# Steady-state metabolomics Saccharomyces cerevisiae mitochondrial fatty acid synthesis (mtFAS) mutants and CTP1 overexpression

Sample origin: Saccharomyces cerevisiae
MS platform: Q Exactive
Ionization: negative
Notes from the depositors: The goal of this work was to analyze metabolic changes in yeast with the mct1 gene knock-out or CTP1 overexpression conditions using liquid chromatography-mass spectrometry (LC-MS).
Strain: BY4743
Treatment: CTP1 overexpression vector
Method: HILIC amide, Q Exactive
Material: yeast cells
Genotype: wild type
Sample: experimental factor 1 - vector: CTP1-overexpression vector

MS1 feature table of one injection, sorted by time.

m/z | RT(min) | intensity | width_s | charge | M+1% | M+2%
95.025 | 11.11 | 5.0e6 | 2 | - | - | -
336.001 | 11.14 | 3.1e6 | 3 | - | - | -
115.921 | 11.14 | 6.2e6 | 2 | - | - | -
74.025 | 11.15 | 1.1e7 | 4 | - | - | -
72.009 | 11.15 | 6.0e6 | 6 | - | - | -
95.025 | 11.15 | 4.5e6 | 6 | - | - | -
113.025 | 11.16 | 7.3e6 | 2 | - | - | -
109.041 | 11.17 | 6.1e6 | 1 | - | - | -
83.025 | 11.17 | 4.2e6 | 1 | - | - | -
107.037 | 11.17 | 3.0e6 | 2 | - | - | -
344.017 | 11.18 | 1.3e7 | 2 | - | - | -
343.019 | 11.18 | 1.3e7 | 7 | - | - | -
321.985 | 11.18 | 1.1e7 | 4 | - | - | -
320.987 | 11.18 | 6.8e6 | 4 | - | - | -
474.146 | 11.18 | 5.0e6 | 4 | - | - | -
345.014 | 11.18 | 4.6e6 | 2 | 1 | 14 | -
365.051 | 11.18 | 4.3e6 | 1 | - | - | -
133.028 | 11.18 | 3.6e6 | 4 | - | - | -
132.026 | 11.19 | 9.5e6 | 3 | - | - | -
132.025 | 11.19 | 8.0e6 | 2 | - | - | -
106.041 | 11.19 | 6.5e6 | 2 | - | - | -
71.014 | 11.19 | 1.5e7 | 4 | 1 | 6 | -
133.038 | 11.22 | 3.4e6 | 4 | - | - | -
174.041 | 11.22 | 3.3e6 | 7 | - | - | -
287.049 | 11.22 | 6.4e6 | 7 | - | - | -
287.037 | 11.22 | 2.9e6 | 4 | 1 | 18 | 21
85.030 | 11.23 | 1.2e7 | 4 | - | - | -
129.020 | 11.23 | 1.2e7 | 4 | - | - | -
89.044 | 11.23 | 6.4e6 | 7 | - | - | -
106.041 | 11.25 | 4.8e6 | 2 | - | - | -
133.014 | 11.25 | 1.7e7 | 2 | - | - | -
113.036 | 11.25 | 1.7e7 | 5 | - | - | -
85.030 | 11.25 | 1.2e7 | 2 | - | - | -
74.025 | 11.25 | 7.7e6 | 3 | - | - | -
173.009 | 11.25 | 7.6e6 | 6 | - | - | -
175.040 | 11.25 | 5.8e6 | 1 | - | - | -
95.025 | 11.25 | 3.2e6 | 2 | - | - | -
111.009 | 11.25 | 3.1e6 | 7 | - | - | -
293.099 | 11.26 | 4.5e6 | 3 | - | - | -
366.048 | 11.26 | 3.6e6 | 3 | - | - | -
175.042 | 11.27 | 4.0e6 | 3 | - | - | -
133.038 | 11.27 | 3.3e6 | 5 | - | - | -
129.020 | 11.29 | 1.8e7 | 1 | - | - | -
85.030 | 11.29 | 1.5e7 | 2 | - | - | -
111.009 | 11.29 | 4.1e6 | 2 | - | - | -
101.025 | 11.31 | 8.5e6 | 2 | - | - | -
274.961 | 11.31 | 6.3e6 | 9 | - | - | -
106.041 | 11.32 | 1.8e7 | 1 | - | - | -
109.041 | 11.32 | 4.4e6 | 1 | - | - | -
91.030 | 11.32 | 3.6e6 | 2 | - | - | -
158.010 | 11.34 | 1.8e7 | 3 | - | - | -
113.025 | 11.34 | 7.0e6 | 8 | - | - | -
373.061 | 11.34 | 4.5e6 | 6 | - | - | -
158.010 | 11.36 | 1.9e7 | 2 | 1 | 7 | -
113.036 | 11.36 | 1.1e7 | 5 | - | - | -
157.026 | 11.36 | 9.0e6 | 13 | - | - | -
106.041 | 11.38 | 9.3e6 | 1 | - | - | -
432.139 | 11.39 | 4.7e6 | 9 | - | - | -
106.041 | 11.40 | 1.4e7 | 1 | - | - | -
113.025 | 11.40 | 7.3e6 | 7 | - | - | -
109.041 | 11.40 | 4.0e6 | 1 | - | - | -
91.030 | 11.40 | 3.2e6 | 1 | - | - | -
128.040 | 11.42 | 3.0e6 | 4 | - | - | -
106.041 | 11.43 | 6.8e6 | 1 | - | - | -
316.116 | 11.43 | 9.7e6 | 7 | 1 | 13 | -
132.026 | 11.43 | 7.4e6 | 4 | - | - | -
217.083 | 11.43 | 2.9e6 | 7 | - | - | -
218.067 | 11.46 | 2.1e7 | 4 | 1 | 10 | -
200.057 | 11.46 | 1.9e7 | 4 | - | - | -
113.036 | 11.46 | 6.8e6 | 2 | - | - | -
299.101 | 11.46 | 3.9e6 | 3 | 1 | 10 | -
307.115 | 11.46 | 3.9e6 | 7 | - | - | -
565.202 | 11.46 | 3.3e6 | 3 | - | - | -
113.036 | 11.49 | 5.6e6 | 2 | - | - | -
132.026 | 11.49 | 4.4e6 | 4 | - | - | -
365.051 | 11.51 | 4.9e6 | 9 | - | - | -
106.041 | 11.51 | 4.4e6 | 1 | - | - | -
106.041 | 11.53 | 7.9e6 | 1 | - | - | -
113.036 | 11.54 | 4.9e6 | 6 | - | - | -
389.035 | 11.55 | 3.0e6 | 7 | 1 | 11 | -
522.098 | 11.55 | 3.0e6 | 7 | - | - | -
130.041 | 11.56 | 2.8e6 | 1 | - | - | -
106.041 | 11.57 | 7.5e6 | 1 | 1 | 6 | -
130.041 | 11.57 | 2.9e6 | 1 | - | - | -
133.014 | 11.59 | 1.5e7 | 4 | 1 | 5 | -
175.061 | 11.59 | 7.5e6 | 3 | 1 | 7 | -
106.041 | 11.60 | 4.6e6 | 1 | - | - | -
113.025 | 11.61 | 6.7e6 | 19 | - | - | -
133.014 | 11.64 | 5.1e6 | 1 | - | - | -
113.036 | 11.64 | 3.9e6 | 4 | - | - | -
106.041 | 11.64 | 3.7e6 | 1 | - | - | -
496.178 | 11.65 | 6.7e6 | 4 | - | - | -
104.036 | 11.68 | 1.3e7 | 4 | 1 | 4 | -
495.194 | 11.68 | 1.0e7 | 3 | 1 | 21 | 5
184.002 | 11.68 | 8.0e6 | 11 | - | - | -
169.986 | 11.68 | 4.1e6 | 10 | - | - | -
93.046 | 11.68 | 4.0e6 | 7 | 1 | 7 | -
347.087 | 11.68 | 4.0e6 | 6 | 1 | 14 | -
98.025 | 11.68 | 3.9e6 | 4 | - | - | -
137.036 | 11.68 | 3.8e6 | 6 | 1 | 9 | -
132.034 | 11.68 | 3.1e6 | 2 | - | - | -
106.041 | 11.68 | 1.8e7 | 1 | - | - | -
109.041 | 11.68 | 5.5e6 | 1 | - | - | -
91.030 | 11.68 | 4.2e6 | 1 | - | - | -
130.041 | 11.68 | 3.6e6 | 2 | - | - | -
83.025 | 11.68 | 3.6e6 | 1 | - | - | -
132.057 | 11.68 | 3.1e6 | 1 | - | - | -
192.018 | 11.70 | 2.9e6 | 7 | - | - | -
112.041 | 11.72 | 9.2e6 | 2 | - | - | -
109.041 | 11.73 | 6.6e6 | 1 | - | - | -
91.030 | 11.73 | 4.8e6 | 1 | - | - | -
130.041 | 11.73 | 3.9e6 | 1 | - | - | -
83.025 | 11.73 | 3.7e6 | 1 | - | - | -
132.057 | 11.73 | 3.7e6 | 1 | - | - | -
124.041 | 11.73 | 5.7e6 | 4 | - | - | -
96.960 | 11.74 | 1.4e7 | 1 | - | - | -
338.109 | 11.74 | 8.1e6 | 4 | 1 | 13 | -
221.067 | 11.74 | 3.2e6 | 18 | - | - | -
267.963 | 11.74 | 5.8e6 | 8 | 1 | 8 | 15
214.049 | 11.74 | 5.5e6 | 6 | 1 | 6 | -
214.072 | 11.75 | 4.1e6 | 4 | 1 | 9 | -
352.945 | 11.75 | 3.4e6 | 5 | 1 | 11 | 24
142.975 | 11.75 | 5.6e6 | 5 | - | - | -
101.025 | 11.77 | 1.4e7 | 10 | - | - | -
85.030 | 11.77 | 4.1e6 | 11 | 1 | 5 | -
112.041 | 11.78 | 1.6e7 | 2 | 1 | 5 | -
220.083 | 11.78 | 1.3e7 | 2 | - | - | -
190.072 | 11.78 | 1.2e7 | 5 | 1 | 8 | -
160.062 | 11.78 | 1.2e7 | 4 | 1 | 8 | -
119.035 | 11.78 | 1.0e7 | 5 | 1 | 5 | 5
202.072 | 11.78 | 9.3e6 | 2 | 1 | 9 | -
154.051 | 11.78 | 8.9e6 | 2 | 1 | 8 | -
321.130 | 11.78 | 8.2e6 | 2 | 1 | 13 | -
124.041 | 11.78 | 7.8e6 | 3 | - | - | -
280.104 | 11.78 | 7.4e6 | 2 | - | - | -
232.083 | 11.78 | 6.6e6 | 5 | - | - | -
281.108 | 11.78 | 5.0e6 | 5 | - | - | -
263.097 | 11.78 | 4.8e6 | 2 | - | - | -
172.062 | 11.78 | 4.0e6 | 5 | - | - | -
130.051 | 11.78 | 3.9e6 | 5 | 1 | 6 | -
233.086 | 11.78 | 3.8e6 | 2 | - | - | -
94.030 | 11.78 | 3.8e6 | 2 | 1 | 6 | -
322.114 | 11.78 | 3.7e6 | 2 | 1 | 15 | -
110.025 | 11.78 | 3.4e6 | 2 | 1 | 7 | -
96.046 | 11.78 | 3.1e6 | 2 | - | - | -
495.194 | 11.81 | 9.6e6 | 3 | 1 | 20 | -
137.036 | 11.81 | 3.3e6 | 2 | - | - | -
403.120 | 11.82 | 4.3e6 | 2 | 1 | 17 | -
428.847 | 11.82 | 3.9e6 | 6 | - | - | -
376.101 | 11.82 | 3.8e6 | 2 | 1 | 14 | 33
200.057 | 11.83 | 3.5e6 | 3 | 1 | 7 | -
218.067 | 11.83 | 3.2e6 | 3 | 1 | 13 | -
88.041 | 11.84 | 1.4e7 | 2 | 1 | 3 | -
106.041 | 11.84 | 1.2e7 | 1 | - | - | -
109.041 | 11.84 | 3.8e6 | 1 | - | - | -
175.036 | 11.84 | 1.9e7 | 2 | 1 | 5 | -
98.957 | 11.84 | 1.4e7 | 1 | - | - | -
134.916 | 11.84 | 3.3e6 | 8 | - | - | -
330.870 | 11.85 | 1.6e7 | 8 | 1 | 5 | 24
308.099 | 11.85 | 1.6e7 | 3 | 1 | 13 | -
174.938 | 11.85 | 1.4e7 | 1 | - | - | -
133.015 | 11.85 | 1.4e7 | 2 | - | - | -
406.066 | 11.85 | 1.3e7 | 1 | 1 | 11 | -
115.004 | 11.85 | 9.1e6 | 2 | - | - | -
438.092 | 11.85 | 8.1e6 | 2 | 1 | 15 | -
439.076 | 11.85 | 7.7e6 | 1 | 1 | 12 | -
406.772 | 11.85 | 5.4e6 | 8 | - | - | -
403.555 | 11.85 | 4.9e6 | 7 | 2 | 26 | -
278.981 | 11.85 | 4.8e6 | 1 | - | - | -
290.088 | 11.85 | 4.2e6 | 3 | - | - | -
175.061 | 11.85 | 4.0e6 | 2 | 1 | 7 | -
316.854 | 11.85 | 4.0e6 | 6 | - | - | -
194.937 | 11.85 | 3.9e6 | 2 | - | - | -
504.749 | 11.85 | 3.7e6 | 7 | - | - | -
158.939 | 11.85 | 3.3e6 | 2 | - | - | -
106.041 | 11.86 | 5.5e6 | 1 | - | - | -
135.971 | 11.87 | 2.9e6 | 3 | - | - | -
232.892 | 11.88 | 1.4e7 | 8 | - | - | -
116.929 | 11.88 | 4.2e6 | 7 | - | - | -
196.885 | 11.88 | 2.9e6 | 3 | - | - | -
618.598 | 11.89 | 3.1e6 | 6 | - | - | -
482.674 | 11.89 | 8.0e6 | 7 | - | - | -
194.937 | 11.89 | 4.0e6 | 4 | - | - | -
484.672 | 11.89 | 3.9e6 | 6 | - | - | -
79.957 | 11.94 | 6.6e6 | 6 | - | - | -
106.041 | 11.96 | 5.1e6 | 2 | - | - | -
239.077 | 11.97 | 3.7e6 | 6 | - | - | -
194.937 | 11.97 | 3.2e6 | 2 | - | - | -
161.046 | 11.98 | 8.9e6 | 20 | - | - | -
97.960 | 11.98 | 8.0e6 | 3 | - | - | -
310.793 | 11.99 | 8.9e6 | 7 | - | - | -
680.606 | 11.99 | 2.9e6 | 2 | - | - | -
154.062 | 11.99 | 3.6e6 | 7 | - | - | -
341.109 | 11.99 | 3.3e6 | 3 | - | - | -
194.937 | 12.00 | 4.1e6 | 2 | - | - | -
79.957 | 12.01 | 1.2e7 | 7 | - | - | -
196.923 | 12.04 | 1.0e7 | 4 | - | - | -
176.917 | 12.04 | 6.0e6 | 6 | - | - | -
194.934 | 12.07 | 2.9e6 | 2 | - | - | -
79.957 | 12.10 | 1.5e7 | 2 | - | - | -
408.759 | 12.10 | 8.4e6 | 6 | - | - | -
446.715 | 12.10 | 7.3e6 | 6 | - | - | -
259.839 | 12.10 | 4.7e6 | 9 | - | - | -
484.672 | 12.10 | 3.8e6 | 4 | - | - | -
272.837 | 12.10 | 3.3e6 | 8 | - | - | -
263.097 | 12.10 | 3.2e6 | 4 | - | - | -
444.718 | 12.10 | 2.0e7 | 5 | - | - | -
270.839 | 12.10 | 1.7e7 | 8 | - | - | -
582.638 | 12.10 | 3.8e6 | 5 | - | - | -
542.686 | 12.10 | 1.7e7 | 6 | 1 | 4 | 51
580.641 | 12.10 | 6.4e6 | 6 | - | - | -
156.991 | 12.10 | 4.6e6 | 5 | - | - | -
179.883 | 12.11 | 3.0e6 | 8 | - | - | -
680.606 | 12.11 | 3.2e6 | 6 | - | - | -
98.959 | 12.12 | 3.4e6 | 1 | - | - | -
678.609 | 12.13 | 5.6e6 | 6 | - | - | -
776.577 | 12.14 | 1.6e7 | 8 | 1 | 9 | -
914.497 | 12.14 | 4.9e6 | 7 | - | - | -
780.572 | 12.14 | 3.2e6 | 8 | - | - | -
194.937 | 12.16 | 3.7e6 | 2 | - | - | -
233.883 | 12.17 | 5.0e6 | 11 | - | - | -
642.651 | 12.17 | 2.0e7 | 9 | 1 | 6 | 25
778.574 | 12.17 | 1.0e7 | 8 | - | - | -
912.500 | 12.17 | 5.7e6 | 7 | - | - | -
508.723 | 12.18 | 4.5e6 | 9 | - | - | -
79.957 | 12.19 | 1.8e7 | 4 | - | - | -
234.888 | 12.21 | 3.8e6 | 11 | - | - | -
194.935 | 12.23 | 4.4e6 | 1 | - | - | -
194.934 | 12.24 | 6.6e6 | 4 | - | - | -
196.931 | 12.25 | 4.2e6 | 11 | - | - | -
79.957 | 12.26 | 2.0e7 | 8 | - | - | -
330.842 | 12.26 | 5.1e6 | 7 | - | - | -
715.869 | 12.26 | 3.2e6 | 5 | - | - | -
98.965 | 12.27 | 1.7e7 | 12 | - | - | -
176.917 | 12.27 | 1.3e7 | 12 | - | - | -
579.946 | 12.27 | 3.7e6 | 6 | - | - | -
97.960 | 12.27 | 1.3e7 | 4 | - | - | -
606.074 | 12.28 | 1.9e7 | 7 | 1 | 23 | 6
97.960 | 12.29 | 1.3e7 | 3 | - | - | -
445.027 | 12.29 | 4.8e6 | 7 | - | - | -
196.923 | 12.29 | 2.0e7 | 12 | - | - | -
314.864 | 12.30 | 4.4e6 | 6 | - | - | -
195.927 | 12.30 | 4.3e6 | 9 | - | - | -
347.060 | 12.30 | 4.2e6 | 14 | - | - | -
138.971 | 12.31 | 6.8e6 | 10 | - | - | -
392.050 | 12.32 | 7.4e6 | 5 | 1 | 11 | -
194.934 | 12.32 | 5.2e6 | 3 | - | - | -
98.959 | 12.32 | 4.0e6 | 3 | - | - | -
174.937 | 12.32 | 3.5e6 | 3 | - | - | -
294.083 | 12.33 | 1.3e7 | 8 | 1 | 13 | -
113.025 | 12.33 | 4.6e6 | 7 | - | - | -
700.971 | 12.33 | 3.5e6 | 4 | 1 | 23 | 15
352.832 | 12.34 | 5.3e6 | 4 | - | - | -
488.756 | 12.34 | 3.8e6 | 4 | - | - | -
439.076 | 12.35 | 5.5e6 | 8 | - | - | -
218.905 | 12.35 | 3.8e6 | 5 | - | - | -
323.028 | 12.35 | 1.5e7 | 8 | - | - | -
603.004 | 12.36 | 2.9e6 | 4 | 1 | 18 | 9
341.109 | 12.36 | 2.8e6 | 6 | - | - | -
336.859 | 12.37 | 2.9e6 | 3 | - | - | -
78.959 | 12.37 | 1.3e7 | 2 | - | - | -
179.056 | 12.38 | 1.3e7 | 7 | - | - | -
113.025 | 12.38 | 4.7e6 | 3 | - | - | -
130.088 | 12.38 | 4.2e6 | 51 | - | - | -
154.062 | 12.40 | 3.8e6 | 13 | - | - | -
133.015 | 12.40 | 3.9e6 | 12 | - | - | -
232.893 | 12.40 | 3.3e6 | 5 | - | - | -
216.919 | 12.41 | 1.2e7 | 11 | - | - | -
333.059 | 12.42 | 4.9e6 | 5 | 1 | 10 | -
236.056 | 12.44 | 5.3e6 | 100 | - | - | -
760.079 | 12.45 | 2.0e7 | 5 | 1 | 27 | 8
562.036 | 12.45 | 5.1e6 | 5 | 1 | 19 | -
237.028 | 12.45 | 1.6e7 | 6 | 1 | 7 | -
662.102 | 12.45 | 1.1e7 | 5 | 1 | 24 | 6
113.025 | 12.45 | 5.3e6 | 3 | - | - | -
782.061 | 12.46 | 8.2e6 | 5 | 1 | 24 | 8
638.031 | 12.46 | 6.1e6 | 5 | 1 | 19 | 8
336.878 | 12.46 | 3.8e6 | 9 | - | - | -
439.086 | 12.47 | 1.4e7 | 7 | 1 | 18 | 5
132.030 | 12.47 | 7.9e6 | 11 | - | - | -
660.013 | 12.47 | 3.4e6 | 5 | - | - | -
435.056 | 12.47 | 3.8e6 | 4 | - | - | -
232.902 | 12.48 | 5.8e6 | 10 | - | - | -
158.926 | 12.48 | 7.5e6 | 8 | - | - | -
334.851 | 12.48 | 3.2e6 | 8 | - | - | -
214.892 | 12.48 | 3.0e6 | 9 | - | - | -
113.025 | 12.49 | 6.7e6 | 2 | - | - | -
450.839 | 12.49 | 2.9e6 | 6 | - | - | -
194.947 | 12.49 | 1.6e7 | 9 | - | - | -
178.884 | 12.49 | 1.2e7 | 8 | - | - | -
296.895 | 12.49 | 3.1e6 | 8 | - | - | -
196.895 | 12.49 | 1.1e7 | 8 | - | - | -
434.865 | 12.49 | 4.2e6 | 7 | - | - | -
318.876 | 12.50 | 8.2e6 | 8 | - | - | -
352.861 | 12.50 | 4.9e6 | 8 | - | - | -
330.879 | 12.50 | 3.2e6 | 7 | - | - | -
336.887 | 12.50 | 1.3e7 | 9 | - | - | -
314.905 | 12.50 | 1.2e7 | 8 | - | - | -
220.900 | 12.51 | 3.6e6 | 8 | - | - | -
134.048 | 12.51 | 1.4e7 | 12 | - | - | -
456.847 | 12.52 | 5.7e6 | 6 | - | - | -
356.989 | 12.52 | 4.2e6 | 8 | - | - | -
472.822 | 12.52 | 3.6e6 | 7 | - | - | -
187.025 | 12.53 | 4.0e6 | 4 | 1 | 13 | -
70.030 | 12.53 | 3.7e6 | 2 | - | - | -
205.035 | 12.53 | 1.9e7 | 4 | 1 | 9 | -
112.041 | 12.53 | 1.2e7 | 2 | - | - | -
125.025 | 12.53 | 5.0e6 | 18 | - | - | -
166.975 | 12.55 | 1.5e7 | 5 | 1 | 6 | -
580.043 | 12.55 | 7.2e6 | 8 | - | - | -
678.020 | 12.55 | 6.1e6 | 7 | - | - | -
559.064 | 12.55 | 5.5e6 | 6 | - | - | -
596.017 | 12.56 | 3.2e6 | 7 | - | - | -
89.025 | 12.56 | 1.0e7 | 3 | 1 | 4 | -
178.973 | 12.56 | 1.4e7 | 16 | - | - | -
574.035 | 12.56 | 8.5e6 | 6 | 1 | 14 | 10
113.025 | 12.57 | 8.2e6 | 7 | - | - | -
71.014 | 12.57 | 5.6e6 | 8 | - | - | -
190.072 | 12.57 | 3.8e6 | 6 | - | - | -
508.107 | 12.57 | 3.1e6 | 4 | - | - | -
378.098 | 12.57 | 4.7e6 | 5 | 1 | 14 | -
127.002 | 12.57 | 4.4e6 | 11 | - | - | -
164.957 | 12.57 | 4.0e6 | 12 | - | - | -
600.155 | 12.58 | 1.7e7 | 5 | 1 | 18 | 6
337.089 | 12.58 | 1.5e7 | 6 | 1 | 12 | 4
70.030 | 12.58 | 1.0e7 | 5 | 1 | 6 | -
482.149 | 12.58 | 9.8e6 | 6 | 1 | 24 | -
460.084 | 12.58 | 9.3e6 | 7 | 1 | 16 | -
383.131 | 12.58 | 7.6e6 | 5 | 1 | 18 | -
131.035 | 12.58 | 5.1e6 | 7 | - | - | -
119.035 | 12.58 | 4.4e6 | 6 | - | - | -
506.089 | 12.58 | 3.3e6 | 7 | 1 | 18 | -
520.105 | 12.58 | 1.3e7 | 7 | - | - | -
132.030 | 12.58 | 1.3e7 | 9 | 1 | 4 | -
202.072 | 12.58 | 1.0e7 | 6 | - | - | -
280.104 | 12.58 | 1.0e7 | 5 | - | - | -
318.059 | 12.58 | 7.9e6 | 6 | 1 | 12 | -
536.079 | 12.58 | 4.8e6 | 7 | - | - | -
168.991 | 12.58 | 3.6e6 | 6 | - | - | -
304.104 | 12.58 | 3.1e6 | 6 | - | - | -
141.017 | 12.59 | 1.9e7 | 26 | - | - | -
220.083 | 12.59 | 1.6e7 | 6 | - | - | -
376.101 | 12.59 | 1.4e7 | 6 | 1 | 15 | -
322.114 | 12.59 | 1.1e7 | 6 | 1 | 16 | -
422.128 | 12.59 | 1.1e7 | 6 | 1 | 16 | -
160.062 | 12.59 | 9.2e6 | 6 | 1 | 8 | -
101.025 | 12.59 | 7.0e6 | 12 | 1 | 7 | -
362.107 | 12.59 | 6.7e6 | 6 | - | - | -
130.051 | 12.59 | 6.1e6 | 5 | - | - | -
681.257 | 12.59 | 4.3e6 | 4 | - | - | -
498.123 | 12.59 | 4.0e6 | 6 | - | - | -
154.062 | 12.59 | 3.5e6 | 17 | - | - | -
801.216 | 12.59 | 3.4e6 | 4 | 1 | 38 | -
154.051 | 12.59 | 3.2e6 | 6 | - | - | -
232.083 | 12.59 | 1.4e7 | 5 | - | - | -
89.025 | 12.59 | 1.2e7 | 4 | - | - | -
322.044 | 12.59 | 1.0e7 | 6 | - | - | -
124.041 | 12.59 | 1.0e7 | 6 | - | - | -
542.087 | 12.59 | 4.5e6 | 7 | 1 | 20 | -
111.009 | 12.59 | 4.5e6 | 3 | - | - | -
403.120 | 12.59 | 3.3e6 | 5 | - | - | -
94.030 | 12.59 | 3.1e6 | 6 | - | - | -
184.986 | 12.61 | 2.1e7 | 7 | 1 | 4 | 3
143.035 | 12.61 | 3.1e6 | 11 | - | - | -
401.069 | 12.62 | 9.4e6 | 8 | 1 | 14 | 10
275.125 | 12.62 | 4.7e6 | 5 | - | - | -
257.114 | 12.62 | 2.9e6 | 4 | - | - | -
289.033 | 12.66 | 7.4e6 | 6 | 1 | 9 | -
128.036 | 12.67 | 2.0e7 | 96 | - | - | -
178.885 | 12.70 | 1.1e7 | 6 | - | - | -
196.895 | 12.71 | 8.6e6 | 6 | - | - | -
604.070 | 12.74 | 1.2e7 | 5 | 1 | 21 | 6
112.013 | 12.75 | 3.2e6 | 1 | - | - | -
383.113 | 12.75 | 3.0e6 | 8 | - | - | -
519.052 | 12.77 | 8.0e6 | 4 | 1 | 13 | -
498.941 | 12.78 | 3.9e6 | 7 | 1 | 9 | -
168.991 | 12.78 | 3.8e6 | 6 | - | - | -
357.000 | 12.78 | 2.9e6 | 10 | 1 | 12 | -
378.981 | 12.78 | 1.7e7 | 7 | 1 | 9 | 4
199.001 | 12.78 | 6.5e6 | 6 | 1 | 5 | -
541.034 | 12.78 | 5.3e6 | 4 | 1 | 14 | 5
448.004 | 12.79 | 8.1e6 | 6 | 1 | 14 | -
138.980 | 12.79 | 3.1e6 | 6 | - | - | -
239.017 | 12.79 | 1.8e7 | 9 | - | - | -
160.962 | 12.79 | 6.1e6 | 6 | - | - | -
112.013 | 12.79 | 5.7e6 | 4 | - | - | -
545.982 | 12.79 | 3.1e6 | 7 | - | - | -
220.983 | 12.80 | 3.6e6 | 6 | 1 | 6 | -
120.013 | 12.80 | 8.7e6 | 9 | - | - | -
281.004 | 12.80 | 3.6e6 | 6 | - | - | -
200.955 | 12.80 | 3.2e6 | 7 | - | - | -
173.009 | 12.81 | 1.6e7 | 10 | 1 | 7 | -
129.020 | 12.81 | 9.5e6 | 10 | 1 | 7 | -
260.998 | 12.81 | 8.8e6 | 7 | 1 | 8 | -
85.030 | 12.81 | 7.7e6 | 12 | 1 | 6 | -
87.009 | 12.82 | 1.2e7 | 5 | 1 | 5 | -
282.958 | 12.82 | 3.7e6 | 7 | - | - | -
402.995 | 12.88 | 1.8e7 | 7 | - | - | -
503.162 | 12.88 | 6.2e6 | 6 | 1 | 21 | 6
620.020 | 12.88 | 3.9e6 | 6 | - | - | -
